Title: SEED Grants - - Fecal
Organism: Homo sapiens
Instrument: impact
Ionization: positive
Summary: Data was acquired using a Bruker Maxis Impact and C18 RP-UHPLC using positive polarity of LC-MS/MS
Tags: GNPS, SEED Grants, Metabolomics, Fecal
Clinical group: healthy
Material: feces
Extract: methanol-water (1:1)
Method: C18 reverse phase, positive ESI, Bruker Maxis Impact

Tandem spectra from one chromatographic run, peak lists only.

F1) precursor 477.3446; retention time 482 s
109.104	3
251.053	32
252.056	6
307.116	31
308.118	9
363.179	17
364.183	6
387.333	2
417.302	2
419.248	2
425.280	3
474.353	4
475.326	10
477.345	100

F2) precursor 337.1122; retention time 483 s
98.976	5
337.113	100

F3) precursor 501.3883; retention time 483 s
498.287	1
499.361	1
501.388	100

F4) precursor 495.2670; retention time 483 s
89.062	5
109.100	3
133.088	11
283.184	3
307.118	2
329.086	2
365.204	3
383.138	4
385.155	11
386.161	2
402.855	2
439.205	18
440.205	4
441.219	21
449.355	4
458.344	2
492.297	3
492.361	3
493.339	100
495.267	57

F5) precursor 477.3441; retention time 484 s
251.053	10
307.117	15
308.123	2
363.176	9
364.183	4
419.242	2
474.317	2
474.348	2
475.346	5
477.345	100

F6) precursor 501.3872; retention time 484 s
498.288	1
499.354	1
501.387	100

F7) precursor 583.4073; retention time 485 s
89.061	2
117.095	1
133.089	2
177.115	1
233.177	1
241.261	1
331.218	1
371.237	1
558.029	1
559.347	1
567.460	1
580.396	2
580.899	1
581.401	1
583.407	100

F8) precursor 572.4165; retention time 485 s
117.093	100
175.139	32
233.180	24
255.164	14
261.115	41
313.208	37
331.216	20
337.115	50
338.111	19
371.250	15
389.261	36
447.303	40
460.811	13
505.348	33
545.392	14
563.396	22
569.405	83
569.882	40
570.413	42

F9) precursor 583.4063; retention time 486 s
580.395	1
580.907	1
581.390	1
583.407	100

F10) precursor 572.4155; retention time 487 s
59.052	13
117.092	100
118.095	15
157.108	12
175.137	64
233.181	24
261.117	20
313.207	29
331.214	26
337.111	27
371.252	14
389.262	68
390.270	14
429.292	26
447.304	52
448.308	14
487.340	21
505.343	30
506.347	22
563.389	20
564.383	18
569.281	16
569.409	84
569.885	47
570.428	51

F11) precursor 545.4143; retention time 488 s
250.161	1
337.110	3
475.249	1
542.376	1
542.432	1
543.393	5
545.414	100

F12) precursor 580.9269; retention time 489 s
117.094	27
157.111	10
175.135	10
180.993	55
186.129	16
233.181	9
235.003	29
244.989	14
263.001	100
313.204	10
319.066	17
331.210	12
347.145	11
389.257	29
447.304	12
449.207	11
505.346	14
558.026	9
563.395	16
577.390	18
578.362	12
578.422	13
579.366	22
